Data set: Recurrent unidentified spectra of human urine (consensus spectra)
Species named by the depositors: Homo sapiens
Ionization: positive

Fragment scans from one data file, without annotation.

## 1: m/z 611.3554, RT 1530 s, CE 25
611.3553:100 357.2396:2 357.0670:4 356.0701:9 355.0696:8 317.2083:2 311.2940:2 300.0617:1 299.0612:2 285.0091:1 283.2626:1 264.2680:2 262.2523:2 239.0944:3 221.0838:2 133.0852:3 89.0591:3 71.0848:2

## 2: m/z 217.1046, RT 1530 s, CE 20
217.1048:100

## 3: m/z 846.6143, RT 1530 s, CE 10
846.6135:100 829.5875:8 590.4851:3 589.4820:7 552.5060:1 551.5029:3 415.3404:4 284.2650:3 283.2615:51 278.2187:1 277.2155:5 221.1366:1 184.0725:1 177.1102:4 133.0840:6 89.0577:4

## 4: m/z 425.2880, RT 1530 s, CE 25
425.2877:100

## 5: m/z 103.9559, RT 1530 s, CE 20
103.9560:2 100.0247:2 99.0252:5 92.0403:5 90.0199:17 62.9293:100 60.9579:20 58.0654:3

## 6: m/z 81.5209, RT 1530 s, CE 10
79.0182:14 70.0129:3 56.9650:100 54.0341:3

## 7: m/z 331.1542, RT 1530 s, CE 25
331.1534:100 266.8731:4 204.8729:3 178.2277:1

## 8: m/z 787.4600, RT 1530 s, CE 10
787.4595:100 284.2655:7 283.2625:9 184.0723:4 177.1108:1 133.0848:2 89.0586:1

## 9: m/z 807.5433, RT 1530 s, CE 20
807.5431:100 133.0819:1 89.0555:1 87.0398:1

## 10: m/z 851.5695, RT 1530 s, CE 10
851.5692:100 850.6396:1

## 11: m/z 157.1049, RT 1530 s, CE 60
141.0698:4 128.0617:3 116.9718:5 115.9641:27 110.9586:10 93.9558:3 92.9483:100 86.0711:3 82.0525:4 74.9377:80 57.9350:82

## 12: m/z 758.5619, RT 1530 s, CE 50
299.0602:5 284.2652:9 283.2617:100 225.0412:3 167.0536:3 149.0431:4 95.0837:3 91.0555:5 89.0578:11 87.0422:2 85.0992:2 81.0680:2 73.0449:6 71.0836:3 57.0679:4

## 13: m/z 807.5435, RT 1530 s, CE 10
807.5432:100 806.6203:1

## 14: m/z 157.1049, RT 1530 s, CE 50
157.1045:3 141.0697:3 133.9747:4 116.9719:9 115.9642:29 110.9587:12 98.9616:2 92.9483:100 74.9377:92 57.9349:37

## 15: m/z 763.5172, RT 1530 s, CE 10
763.5172:100 762.5981:1

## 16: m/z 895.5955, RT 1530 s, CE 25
895.5951:100 283.0149:1 133.0812:1 89.0548:1 87.0392:1

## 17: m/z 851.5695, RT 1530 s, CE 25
851.5690:100 133.0815:1 89.0551:1 87.0395:1

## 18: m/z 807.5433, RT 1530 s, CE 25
807.5431:100 133.0818:1 89.0554:1 87.0397:1

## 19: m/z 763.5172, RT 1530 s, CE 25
763.5172:100 133.0821:1 89.0557:1 87.0400:1

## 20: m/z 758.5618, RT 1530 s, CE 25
327.2882:2 299.0604:4 284.2653:10 283.2618:100 184.0718:2 177.1105:5 133.0843:13 89.0580:12

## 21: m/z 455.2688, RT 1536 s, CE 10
455.2687:100 438.9879:5 425.0374:5 397.6991:6 391.1094:6 356.1390:4 338.2838:6 311.8798:5 306.8947:6 300.1905:4 286.1462:6 274.2445:6 221.7872:6 209.0894:6 204.9933:6 186.9977:6 185.9592:6 148.9742:3

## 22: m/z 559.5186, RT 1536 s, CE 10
559.5180:100 458.7105:4 454.5571:4 409.3335:3 370.1906:3 311.8186:2 299.6772:4 289.8691:3 225.8347:2 134.0575:4 110.0186:3 98.8992:4 53.0081:3

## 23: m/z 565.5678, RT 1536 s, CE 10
565.5677:100 421.1134:6 392.3159:5 386.0954:5 353.9735:6 340.1872:6 297.9285:6 271.2997:6 266.2812:5 254.9170:6 74.8946:5

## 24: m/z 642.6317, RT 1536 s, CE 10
642.6307:100 585.7097:6 544.5323:5 528.6091:6 525.0877:5 315.3695:6 139.0680:6 121.9173:5

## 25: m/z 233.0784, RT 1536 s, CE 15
233.0786:100 220.9906:6 209.9811:32 208.8150:3 206.9754:6 191.9936:4 191.9627:3 181.1344:3 178.2268:5 175.1314:6 173.0785:11 139.9875:3 130.0696:3 96.9218:15 86.8857:4 72.8908:2 68.0461:3

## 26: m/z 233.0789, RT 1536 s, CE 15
233.0788:100 224.8795:5 220.9910:5 209.9789:35 206.9751:10 204.8824:5 202.9804:8 195.1067:4 191.9703:20 178.2265:17 175.1313:5 173.0785:25 157.8287:5 142.9190:5 133.0796:6 107.9666:6 96.9219:33 56.0445:3

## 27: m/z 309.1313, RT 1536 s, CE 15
309.1310:100 262.8977:2 262.8839:6 240.9916:3 240.9025:19 224.0296:5 218.8949:7 212.9974:2 184.9119:2 178.2259:3 159.0826:19 158.9641:6 117.0909:2 115.0562:3 107.9668:3 90.9769:56 89.0596:4 80.9478:3

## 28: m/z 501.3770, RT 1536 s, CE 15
501.3768:100 486.9585:3 442.4151:2 417.8922:3 338.3494:3 325.9443:3 314.9460:3 314.9273:3 296.8669:4 228.9985:17 217.8051:2 207.0439:2 178.2029:3 173.0786:4 166.9372:3 106.0773:2

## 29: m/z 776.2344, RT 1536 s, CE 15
581.7349:5 524.7751:4 503.1093:14 445.1206:28 429.0893:24 394.0816:5 371.1286:5 371.1017:100 359.0301:5 355.0710:37 299.0613:22 297.0839:18 281.0524:6 223.0641:17 137.1115:4 114.0664:12 107.1148:4 92.0809:5

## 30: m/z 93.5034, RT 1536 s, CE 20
91.0545:8 91.0009:25 80.0346:21 78.0371:9 71.0294:100 66.0466:6 62.0240:7 53.0188:4 51.9576:3 51.9402:18

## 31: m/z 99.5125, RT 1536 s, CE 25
82.0655:3 58.9329:23 57.9350:100 56.9650:5

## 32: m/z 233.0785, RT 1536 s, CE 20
233.0788:100 219.8792:6 215.0890:7 207.8886:8 207.0540:15 203.1695:6 188.2365:4 183.0884:6 178.2278:9 176.9003:7 163.0278:12 96.9220:7 67.0065:6

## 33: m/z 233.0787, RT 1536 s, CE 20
233.0793:100 215.0895:4 212.9218:4 210.8988:4 209.9795:4 207.0544:14 194.9116:6 189.0439:9 176.8491:3 163.0281:14 153.0292:6 113.0976:2 84.9598:4 73.0530:2

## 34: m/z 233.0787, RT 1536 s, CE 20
233.0788:100 207.0541:13 204.0542:9 200.8186:6 163.0278:8 135.0986:4 99.1247:7 83.0992:4 77.0713:7

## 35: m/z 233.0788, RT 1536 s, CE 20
233.0790:100 230.0704:6 230.0403:3 215.0891:7 212.9218:5 209.9788:4 207.0543:16 204.0541:5 197.9719:3 182.0500:3 181.0388:7 175.1311:3 163.0279:6 160.0284:3 125.8935:3 108.0286:2 96.9219:5 80.8986:3

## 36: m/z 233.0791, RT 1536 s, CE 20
233.0795:100 217.8700:2 215.0897:7 212.9222:4 209.9796:7 207.0543:12 194.9115:6 189.0441:16 178.2255:6 176.9010:6 175.1318:5 163.0282:19 153.0289:6 119.0018:5 116.8439:3 96.9219:4 84.9602:4 59.9928:4

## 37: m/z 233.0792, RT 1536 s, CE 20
233.0789:100 230.0703:6 215.0893:8 212.9225:4 209.9781:4 207.0542:13 204.0544:4 202.1882:3 181.2307:3 181.0384:5 179.9027:3 163.0277:6 137.0126:3 96.9220:4 67.8981:2 57.9497:2

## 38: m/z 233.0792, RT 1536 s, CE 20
233.0793:100 215.0886:4 212.9217:6 210.8994:11 207.0544:12 194.9113:11 189.0440:13 178.2309:3 176.9011:6 172.1082:3 163.0283:18 153.0290:7 150.1589:4 145.0179:4 139.9884:5 119.8943:4 111.9447:4 84.9599:7

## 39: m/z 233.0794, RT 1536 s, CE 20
233.0793:100 224.9106:4 215.0898:6 212.9232:4 209.9791:6 207.0545:12 194.9114:6 189.0436:5 178.2297:7 170.9437:3 163.0281:15 160.9002:4 153.0290:5 141.1711:4 101.8765:4

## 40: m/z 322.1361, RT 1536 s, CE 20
322.1352:100 299.8722:2 299.0620:3 277.0969:4 276.8557:5 275.8540:3 266.3210:2 258.8451:6 257.8430:2 250.2580:2 246.8387:2 178.2250:3 177.8206:2 141.8647:2 117.0906:2 89.0598:2 67.9147:1 60.8866:2

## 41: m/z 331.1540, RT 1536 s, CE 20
331.1537:100 307.9403:5 304.0008:4 290.9244:5 289.9296:5 284.8847:10 267.8716:6 266.8737:17 248.8622:8 199.0149:3 151.1228:4 143.1568:4 142.9235:4 87.8961:4 64.9300:4

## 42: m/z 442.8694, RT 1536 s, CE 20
400.4247:23 399.1501:26 320.0053:28 306.8943:73 260.8885:44 238.9077:52 228.9978:100 226.9517:52 205.0023:25 173.0781:42 166.0343:24 159.9452:25 158.9641:84 133.0861:26 125.9009:27 94.1173:25 90.9766:64 59.0079:23

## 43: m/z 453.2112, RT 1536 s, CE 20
453.2102:100 413.7600:2 379.3799:2 379.2921:2 324.2145:2 288.8054:2 244.9532:2 244.9400:1 239.1482:2 74.9569:1 69.0876:1 50.0453:1

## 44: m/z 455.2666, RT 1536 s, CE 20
455.2686:62 447.7342:4 412.8334:5 344.3910:4 338.1645:15 333.1581:36 315.1483:100 314.8472:5 297.1376:21 254.1720:5 247.8017:4 220.9342:5 199.2128:4 198.9942:4 196.9048:4 151.8093:5 90.9768:6 80.9480:8

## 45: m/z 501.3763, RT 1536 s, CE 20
501.3765:100 437.9297:4 379.1958:3 351.0526:4 234.9233:2 221.9255:4 208.1308:4 199.8000:4 198.0491:4 149.9476:2 124.9889:2 102.8484:4 70.9544:2

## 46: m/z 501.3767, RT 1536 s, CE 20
501.3770:100 406.2245:2 401.1970:1 364.0716:2 271.2611:2 255.2331:3 227.2002:3 200.1522:2 148.9799:2 134.8623:2 130.8569:2

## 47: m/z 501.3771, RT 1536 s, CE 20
501.3766:100 487.1962:4 474.1669:6 425.4882:4 408.3083:4 190.1287:4 183.7827:4 149.0357:3 141.9340:4 103.9284:3 99.9265:4 74.0051:2 70.0592:4 54.9092:4 51.9438:4

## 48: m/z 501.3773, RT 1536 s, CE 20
501.3773:100 389.2993:2 366.8391:2 334.0475:2 326.3359:2 295.1088:3 190.0614:2 184.0293:1 180.0613:2 141.1689:1 98.8687:1 97.1179:2 79.9477:2

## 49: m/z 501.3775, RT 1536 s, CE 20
501.3773:100 498.0700:1 495.0807:1 432.5287:1 344.1111:1 313.8720:1 302.8674:1 299.9290:1 273.1156:1 238.1208:1 227.8558:1 222.8443:1 110.0911:1 90.9767:1 85.9165:1

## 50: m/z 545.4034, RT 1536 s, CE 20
545.4042:100 520.7715:3 456.5433:3 297.9908:2 238.1317:1 221.1831:1 206.1192:3 196.1933:2 178.2268:5 127.0810:2 60.9078:2

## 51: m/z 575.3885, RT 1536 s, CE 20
575.3928:100 469.9734:3 457.8091:3 424.2077:3 419.7804:4 403.3918:4 299.7097:3 281.0359:4 224.7385:2 218.0146:4 177.0082:4 112.0393:2 103.9001:2 101.8654:3 65.8958:2 60.9133:3

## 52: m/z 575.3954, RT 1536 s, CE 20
575.3924:100 572.9595:4 353.3315:4 342.8503:4 317.8784:4 308.3322:4 301.7601:4 182.0326:3 154.9581:3 131.1103:2 121.1099:3 116.8966:4 115.8386:3 98.0340:2 89.8628:3 59.0061:3

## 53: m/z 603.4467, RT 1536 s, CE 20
603.4454:100 553.8773:4 483.5531:3 468.7285:2 451.2888:4 450.3582:4 371.8108:4 319.7967:4 295.9066:4 214.9713:4 202.1437:5 147.1912:4 140.0244:3 97.9190:4 59.0679:4 50.0786:4

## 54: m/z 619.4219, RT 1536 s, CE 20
619.4188:100 601.2718:6 584.4820:6 581.6568:6 549.3857:7 479.7628:6 413.8954:6 383.3213:7 380.3288:5 281.0513:6 249.2378:6 178.2280:22 158.1136:6 141.8838:5 135.1604:6 127.1542:7 116.9185:5 79.9556:5

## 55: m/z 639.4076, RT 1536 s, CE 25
639.4075:100 311.2939:1 283.2626:1 184.0725:1 89.0588:1

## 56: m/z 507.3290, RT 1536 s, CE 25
507.3290:100

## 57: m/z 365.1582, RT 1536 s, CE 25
365.1578:100 341.8015:2 319.7793:1 313.8073:2 297.8163:1 296.9447:1 292.9450:1 245.9858:1 230.9887:1 224.0514:1 178.2260:2 135.8939:1 132.9515:1 90.9766:3 82.9449:2 80.9481:5 74.1052:1 71.9124:1

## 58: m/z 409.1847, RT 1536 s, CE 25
409.1837:100 362.8073:2 294.2878:2 264.8184:2 222.7606:2 220.9348:2 200.9915:1 184.8894:2 107.9669:3 90.9765:4 82.9814:2 80.9481:7 61.0469:2

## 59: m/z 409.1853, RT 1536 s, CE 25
409.1844:100 345.7957:5 344.7985:7 327.9117:4 305.7881:3 277.2361:5 271.3269:5 245.2541:5 231.7779:5 220.9347:6 207.8870:5 173.8671:4 90.9769:7 85.9242:2 80.9480:10 65.9228:3 57.9488:4 53.8973:3

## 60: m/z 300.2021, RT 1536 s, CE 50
290.8031:3 285.7934:3 266.3319:3 222.2756:3 217.7825:3 186.2229:3 178.2256:7 148.0050:3 133.0859:5 114.0664:3 94.9391:3 89.0599:100 82.9448:5

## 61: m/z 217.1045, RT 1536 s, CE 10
217.1047:100 193.9985:1 176.9529:7 174.9568:1 153.9368:2 135.9262:2 80.9478:1

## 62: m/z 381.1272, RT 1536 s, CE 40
362.9843:4 334.7190:4 233.0005:4 230.9950:4 228.9979:14 208.8855:4 184.8891:19 181.7891:4 173.0785:100 156.8778:4 132.0731:3 107.9669:5 90.9766:7 87.9883:5 84.9385:2 80.9477:10 65.9660:2

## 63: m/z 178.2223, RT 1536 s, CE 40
150.0664:56 137.1072:61 136.0870:62 118.9674:51 96.8964:68 88.0215:100 80.0495:76 73.0284:89 70.0651:80 55.9344:28 54.0621:47

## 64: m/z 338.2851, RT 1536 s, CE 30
338.2850:100 328.9132:2 292.8371:7 291.8768:3 287.9615:3 273.8661:7 273.7867:3 251.8484:4 211.8649:8 174.9628:3 168.9949:3 136.9334:2 72.9124:2 71.0862:2 57.0700:3 52.9030:2

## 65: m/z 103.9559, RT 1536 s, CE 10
103.9559:56 92.0403:5 90.0198:6 81.0146:13 80.9399:3 72.0091:3 62.9293:100 58.0653:3

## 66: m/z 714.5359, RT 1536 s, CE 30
284.2657:9 283.2623:100 133.0848:7 89.0586:12

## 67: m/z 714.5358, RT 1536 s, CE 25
284.2656:9 283.2622:100 177.1110:3 133.0847:11 89.0585:12

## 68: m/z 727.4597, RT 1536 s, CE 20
727.4599:100 467.3719:1 453.3564:1 370.3542:3 369.3510:9 359.2182:1 358.2343:1 355.0692:1 337.2728:2 301.0586:1 299.0608:2 283.2625:2 239.0941:1 221.0834:1 184.0724:6 149.0437:1 133.0847:2 89.0586:2

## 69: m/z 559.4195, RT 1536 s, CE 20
559.5178:9 559.4188:100

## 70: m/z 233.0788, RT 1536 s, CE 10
233.0787:100 209.9802:12 206.9755:1 191.9940:1 191.9708:7 173.0784:7 107.9668:1 96.9219:9

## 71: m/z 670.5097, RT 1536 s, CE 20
327.2884:2 284.2654:9 283.2620:100 177.1107:4 133.0843:10 89.0581:8

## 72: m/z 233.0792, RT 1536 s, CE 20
233.0799:100 215.0898:7 212.9217:11 209.9786:15 207.0545:30 203.0114:11 194.9114:30 189.0438:34 186.0440:8 182.0112:8 176.9005:8 175.1313:11 164.0007:7 163.0281:47 145.0174:13 139.9881:7 119.0017:10 84.9599:20

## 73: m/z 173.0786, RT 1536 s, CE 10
173.0786:100

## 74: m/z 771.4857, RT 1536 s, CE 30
686.3794:98 287.1438:23 243.1161:24 227.1969:22 178.2267:30 133.0817:72 114.0618:53 89.0553:100 59.0447:33
